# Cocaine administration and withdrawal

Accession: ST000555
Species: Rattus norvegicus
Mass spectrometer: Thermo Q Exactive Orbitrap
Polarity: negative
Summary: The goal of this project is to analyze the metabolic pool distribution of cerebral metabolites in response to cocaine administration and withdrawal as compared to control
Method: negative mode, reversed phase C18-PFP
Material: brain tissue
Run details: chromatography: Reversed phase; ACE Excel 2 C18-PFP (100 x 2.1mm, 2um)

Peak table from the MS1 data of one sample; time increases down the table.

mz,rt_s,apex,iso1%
300.5,345,2.6e4,-
373.3,345,2.0e4,-
734.2,345,1.1e4,-
506.8,345,1.1e4,-
671.9,345,8.1e3,-
319.5,345,7.2e3,-
109.1,345,6.9e3,-
974.0,345,6.7e3,-
349.1,345,3.8e4,-
354.7,345,3.5e4,-
576.0,345,2.1e4,-
732.8,345,1.8e4,-
684.5,345,1.6e4,-
720.7,345,1.5e4,-
883.8,345,1.1e4,-
401.3,345,9.1e3,-
571.4,345,6.3e3,-
347.4,346,4.1e4,31
574.2,346,3.6e4,-
457.3,346,2.7e4,-
732.4,346,2.6e4,-
657.9,346,2.5e4,-
588.3,346,1.9e4,-
871.5,346,1.7e4,-
644.3,346,1.4e4,-
687.5,346,3.9e4,64
693.5,346,3.0e4,-
578.1,346,3.0e4,-
625.8,346,1.6e4,-
712.7,346,1.4e4,-
929.7,346,1.2e4,-
667.4,346,9.7e3,-
814.7,346,9.4e3,-
799.7,346,8.3e3,-
771.2,346,5.9e3,-
496.3,346,2.4e4,-
556.1,346,1.9e4,-
629.5,346,1.5e4,-
632.2,346,1.3e4,-
710.5,346,1.3e4,-
702.4,346,1.3e4,-
794.2,346,1.2e4,-
233.3,346,1.2e4,-
763.9,346,9.9e3,-
557.8,346,9.1e3,-
640.4,346,5.8e3,-
941.4,346,5.6e3,-
466.4,347,4.3e4,27
817.3,347,2.0e4,-
845.3,347,1.2e4,-
502.4,347,1.1e4,-
424.3,347,9.4e3,-
666.7,347,9.1e3,-
817.9,347,2.8e4,-
395.7,347,2.7e4,-
685.3,347,2.7e4,-
398.6,347,2.5e4,-
271.4,347,2.0e4,-
157.1,347,1.7e4,-
867.9,347,1.5e4,-
400.3,347,1.4e4,-
549.6,347,1.4e4,-
677.8,347,1.3e4,-
681.9,347,1.2e4,-
185.1,347,1.1e4,-
423.3,347,1.1e4,-
151.2,347,9.5e3,-
703.7,347,9.4e3,-
966.9,347,7.0e3,-
215.3,347,6.7e3,-
357.6,347,6.2e3,-
343.2,347,6.1e3,-
406.3,347,4.6e4,-
664.8,347,4.4e4,-
750.7,347,4.2e4,-
405.3,347,3.9e4,-
298.3,347,3.9e4,-
893.8,347,3.8e4,-
925.6,347,3.5e4,-
564.2,347,3.5e4,46
550.3,347,3.4e4,37
657.5,347,2.7e4,-
725.6,347,2.5e4,-
554.1,347,2.4e4,52
661.7,347,2.2e4,-
632.9,347,1.9e4,-
689.6,347,1.8e4,-
387.3,347,1.7e4,-
372.6,347,1.6e4,-
850.0,347,1.6e4,-
859.7,347,1.5e4,-
779.6,347,1.5e4,43
690.5,347,1.3e4,-
803.4,347,1.3e4,-
934.5,347,1.2e4,-
919.5,347,1.2e4,-
609.2,347,1.2e4,-
918.3,347,1.2e4,-
421.5,347,1.1e4,-
654.5,347,1.1e4,-
888.1,347,1.1e4,-
730.3,347,1.0e4,-
499.4,347,9.1e3,-
671.4,347,7.5e3,-
977.9,347,7.3e3,-
476.5,347,6.9e3,-
187.1,347,6.3e3,-
848.8,347,5.8e3,-
296.3,348,3.7e4,-
329.3,348,3.4e4,-
926.4,348,3.3e4,49
807.6,348,2.5e4,-
707.9,348,2.5e4,-
881.2,348,2.0e4,-
554.3,348,1.8e4,-
462.4,348,1.8e4,-
876.6,348,1.6e4,-
516.7,348,1.6e4,-
475.5,348,1.3e4,-
702.9,348,1.1e4,-
272.4,348,1.0e4,-
189.1,348,8.8e3,-
653.4,348,8.2e3,-
505.5,348,6.3e3,-
775.7,348,3.1e4,-
658.6,348,2.2e4,-
794.0,348,2.0e4,-
699.7,348,1.8e4,55
731.5,348,1.8e4,-
777.7,348,1.5e4,-
974.5,348,1.3e4,-
491.3,348,1.2e4,-
860.3,348,1.2e4,-
441.4,348,9.1e3,-
679.2,348,8.8e3,-
183.2,348,8.4e3,-
798.9,348,7.3e3,-
672.7,348,6.3e3,-
995.0,348,5.6e3,-
662.4,349,4.7e4,-
807.1,349,3.9e4,-
819.2,349,3.0e4,-
890.2,349,2.1e4,-
803.8,349,1.5e4,-
728.8,349,1.2e4,-
883.3,349,1.1e4,-
943.0,349,1.1e4,-
964.9,349,1.1e4,-
839.9,349,9.0e3,-
691.8,349,8.8e3,-
988.6,349,7.6e3,-
741.7,349,7.4e3,-
913.3,349,7.3e3,-
909.3,349,7.2e3,-
852.9,349,6.7e3,-
459.4,349,3.9e4,-
857.0,349,2.8e4,61
854.2,349,2.2e4,-
916.2,349,1.9e4,-
902.3,349,1.7e4,-
867.1,349,1.4e4,-
903.8,349,1.2e4,-
770.0,349,1.1e4,74
504.5,349,1.0e4,-
961.1,349,8.7e3,-
983.9,349,8.1e3,-
722.4,349,7.9e3,-
229.1,349,7.3e3,-
980.2,349,6.8e3,-
724.5,349,4.7e4,-
636.9,349,2.8e4,-
361.4,349,2.5e4,-
460.4,349,2.0e4,-
719.6,349,1.9e4,-
501.6,349,1.8e4,-
368.4,349,1.8e4,-
829.8,349,1.4e4,-
711.0,349,1.4e4,-
673.4,349,1.1e4,-
619.4,349,1.0e4,-
792.5,349,9.7e3,-
307.4,349,8.9e3,-
535.6,349,8.9e3,-
713.8,349,8.5e3,-
386.3,349,7.6e3,-
941.8,349,7.4e3,-
828.6,349,6.2e3,-
280.6,350,5.2e4,-
818.2,350,3.3e4,-
858.9,350,2.1e4,-
924.0,350,1.6e4,-
653.0,350,1.3e4,-
563.6,350,1.2e4,-
667.9,350,1.1e4,-
679.8,350,1.1e4,-
985.1,350,9.4e3,-
683.7,350,9.3e3,-
473.1,350,8.2e3,-
159.1,350,7.6e3,-
542.5,350,7.1e3,-
